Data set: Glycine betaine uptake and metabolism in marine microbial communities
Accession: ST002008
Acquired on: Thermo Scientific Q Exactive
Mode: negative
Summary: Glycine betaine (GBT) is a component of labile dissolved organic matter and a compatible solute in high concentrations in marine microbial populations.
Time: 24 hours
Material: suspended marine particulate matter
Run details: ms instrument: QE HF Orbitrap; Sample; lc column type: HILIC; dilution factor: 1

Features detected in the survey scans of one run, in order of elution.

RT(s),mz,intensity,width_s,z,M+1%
312,172.9572,1.1e5,7,-,-
312,87.0076,1.0e5,12,-,-
313,138.0187,1.7e5,42,-,-
314,87.0187,9.5e4,7,-,-
316,141.0004,9.5e4,7,-,-
317,336.3273,1.2e5,24,-,-
317,96.9589,1.0e5,5,-,-
318,136.0505,8.5e5,4,-,-
318,82.0286,8.1e5,4,-,-
318,105.0446,7.5e5,4,-,-
318,133.0509,7.3e5,4,-,-
318,66.0085,6.9e5,8,-,-
318,120.0556,6.8e5,8,-,-
318,163.0616,6.5e5,4,-,-
318,121.0508,6.3e5,6,-,-
318,68.0130,6.1e5,7,-,-
318,110.0348,6.1e5,4,-,-
318,186.0779,5.9e5,7,-,-
318,123.0553,5.8e5,7,-,-
318,130.0400,5.7e5,4,-,-
318,81.0445,5.7e5,4,-,-
318,124.0505,5.7e5,4,-,-
318,148.0507,5.4e5,9,-,-
318,150.0663,5.2e5,8,-,-
318,134.0350,5.1e5,7,-,-
318,131.0353,4.9e5,8,-,-
318,122.0348,4.8e5,8,-,-
318,111.0552,4.6e5,5,-,-
318,147.0666,3.9e5,6,-,-
318,173.0824,3.9e5,9,-,-
318,138.0662,3.8e5,7,-,-
318,99.0188,3.7e5,6,-,-
318,95.0239,3.5e5,7,-,-
318,175.0618,3.5e5,11,-,-
318,177.0774,3.3e5,8,-,-
318,161.0824,2.8e5,6,-,-
318,108.0555,2.7e5,12,-,-
318,162.0664,2.7e5,16,-,-
318,121.0397,2.7e5,18,-,-
318,96.0556,2.5e5,16,-,-
318,198.0780,2.5e5,11,-,-
318,97.0395,2.5e5,13,-,-
318,225.0891,2.2e5,12,-,-
318,84.0191,2.0e5,6,-,-
318,90.0085,1.9e5,9,-,-
318,160.0620,1.8e5,6,-,-
318,111.0188,1.8e5,13,-,-
318,137.0347,1.6e5,6,-,-
318,104.0242,1.5e5,9,-,-
318,100.0392,1.3e5,32,-,-
318,210.0781,1.1e5,8,-,-
318,125.0345,1.0e5,8,-,-
319,86.0235,4.5e5,29,-,-
319,261.0964,4.3e5,28,-,-
319,65.9972,3.6e5,4,-,-
319,61.0358,3.1e5,15,-,-
319,134.0713,2.8e5,12,-,-
319,189.0775,2.6e5,9,-,-
319,94.0286,2.1e5,26,-,-
319,161.0458,1.4e5,8,-,-
319,133.0396,1.3e5,9,-,-
319,135.0554,1.2e5,7,-,-
320,61.0367,1.4e5,11,-,-
320,100.0028,1.1e5,6,-,-
321,89.0232,8.6e5,26,-,-
322,60.8695,7.0e5,8,-,-
322,171.0667,5.6e5,8,-,-
322,560.8758,2.9e5,21,-,-
322,162.0777,2.6e5,6,-,-
322,184.0621,1.6e5,9,-,-
322,123.9009,1.4e5,8,-,-
322,72.0079,1.3e5,8,-,-
322,129.0547,1.1e5,9,-,-
322,183.0668,9.5e4,6,-,-
323,61.0172,8.6e5,5,-,-
323,96.0079,1.1e5,11,-,-
324,239.1125,8.3e4,7,-,-
325,114.9350,5.7e5,9,-,-
325,199.0365,1.4e5,18,-,-
325,92.0494,1.3e5,17,-,-
325,128.0091,8.2e4,11,-,-
326,74.0235,1.7e5,9,-,-
328,61.9983,1.9e5,11,-,-
328,96.9589,1.3e5,24,-,-
330,123.0665,3.0e5,17,-,-
331,61.0045,2.8e5,15,-,-
331,87.0188,1.2e5,8,-,-
333,60.8695,7.5e5,8,-,-
333,61.0268,2.6e5,13,-,-
334,227.9139,2.0e5,37,-,-
334,162.9592,1.9e5,59,-,-
335,61.0170,8.6e5,11,-,-
335,238.1277,1.0e5,7,-,-
336,145.0510,9.1e5,7,-,-
336,171.0667,7.8e5,4,-,-
336,105.0446,6.9e5,5,-,-
336,159.0667,6.0e5,7,-,-
336,148.0505,5.8e5,5,-,-
337,311.1691,1.7e5,28,-,-
337,89.0232,8.9e5,20,-,-
337,60.8695,7.2e5,11,-,-
337,325.1847,1.4e5,4,-,-
337,96.9762,1.3e5,24,-,-
337,102.0549,1.2e5,12,-,-
337,100.0393,1.2e5,16,-,-
338,95.9790,2.4e5,16,-,-
338,72.0079,1.5e5,6,-,-
339,88.0028,1.4e5,16,-,-
341,134.0350,4.7e5,7,-,-
341,61.0266,2.7e5,13,-,-
341,114.0185,2.4e5,7,-,-
341,93.0082,2.0e5,5,-,-
342,61.0019,9.6e5,4,-,-
342,157.0511,9.3e5,4,-,-
342,105.0447,9.1e5,4,-,-
342,133.0509,8.8e5,4,-,-
342,130.0400,8.5e5,5,-,-
342,171.0669,8.2e5,4,-,-
342,131.0353,7.7e5,4,-,-
342,121.0508,7.2e5,5,-,-
342,118.0399,7.1e5,4,-,-
342,148.0507,5.8e5,5,-,-
342,150.0664,5.6e5,4,-,-
342,159.0668,5.0e5,4,-,-
342,147.0667,5.0e5,6,-,-
342,175.0620,4.0e5,4,-,-
342,144.0557,3.9e5,5,-,-
342,162.0777,3.8e5,7,-,-
342,162.0665,3.4e5,5,-,-
342,173.0825,3.0e5,19,-,-
342,189.0776,2.5e5,4,-,-
342,135.0666,2.4e5,6,-,-
342,239.1063,1.5e5,6,-,-
342,239.1128,9.1e4,17,-,-
344,114.9351,6.5e5,17,-,-
344,60.9794,2.8e5,25,-,-
345,188.9388,1.6e5,52,-,-
345,87.0076,1.3e5,13,-,-
345,336.3272,1.2e5,7,-,-
345,128.0091,8.8e4,7,-,-
346,194.9053,2.3e5,19,-,-
347,193.0501,2.4e5,35,-,-
348,325.1839,1.0e5,7,-,-
349,65.0133,9.0e5,11,-,-
349,92.0242,8.2e5,6,-,-
349,68.0130,6.2e5,6,-,-
349,163.0616,5.9e5,13,-,-
349,114.9351,5.8e5,19,-,-
349,81.0446,5.6e5,11,-,-
349,122.0349,4.2e5,7,-,-
349,177.0774,3.7e5,10,-,-
349,110.0348,3.6e5,14,-,-
349,138.0662,3.5e5,10,-,-
349,172.0067,2.9e5,6,-,-
349,66.0085,2.7e5,8,-,-
349,149.0459,2.5e5,3,-,-
349,97.0395,2.0e5,50,-,-
349,88.0028,1.2e5,6,-,-
350,109.0508,1.2e5,6,-,-
350,123.0665,2.3e5,6,-,-
350,228.9317,2.0e5,37,-,-
350,172.9572,1.6e5,19,-,-
351,560.8757,2.0e5,45,-,-
351,108.0191,1.6e5,16,-,-
353,60.8696,6.2e5,13,-,-
353,76.9688,3.5e5,259,-,-
353,134.0714,1.5e5,14,-,-
353,122.9665,1.3e5,21,-,-
353,80.9156,1.1e5,4,-,-
354,137.9395,2.0e5,52,-,-
354,213.0728,1.4e5,7,-,-
354,239.1399,1.2e5,25,-,-
354,336.3274,1.1e5,19,-,-
356,100.0392,1.3e5,6,-,-
356,115.0390,9.5e4,27,-,-
357,61.0268,2.9e5,22,-,-
358,171.0667,4.8e5,13,-,-
358,198.0778,2.6e5,11,-,-
358,216.0888,1.2e5,6,-,-
359,243.0620,1.4e5,17,-,-
359,72.9918,8.1e4,11,-,-
361,141.0003,1.0e5,8,-,-
361,61.0009,1.0e6,6,-,-
364,61.0161,8.5e5,4,-,-
364,111.0188,2.2e5,38,-,-
364,281.2488,1.0e5,17,-,-
365,239.1399,1.7e5,23,-,-
366,61.0268,2.8e5,11,-,-
368,227.2014,1.7e5,21,-,-
368,72.9919,1.1e5,9,-,-
369,114.9349,5.3e5,6,-,-
370,154.0865,1.7e5,78,-,-
370,92.0494,1.4e5,41,-,-
370,96.9762,1.3e5,28,-,-
371,325.1844,1.1e5,6,-,-
372,157.0116,9.3e4,6,-,-
372,90.9702,1.0e5,7,-,-
373,68.0130,5.9e5,7,-,-
373,99.0188,3.9e5,7,-,-
373,72.0079,1.8e5,18,-,-
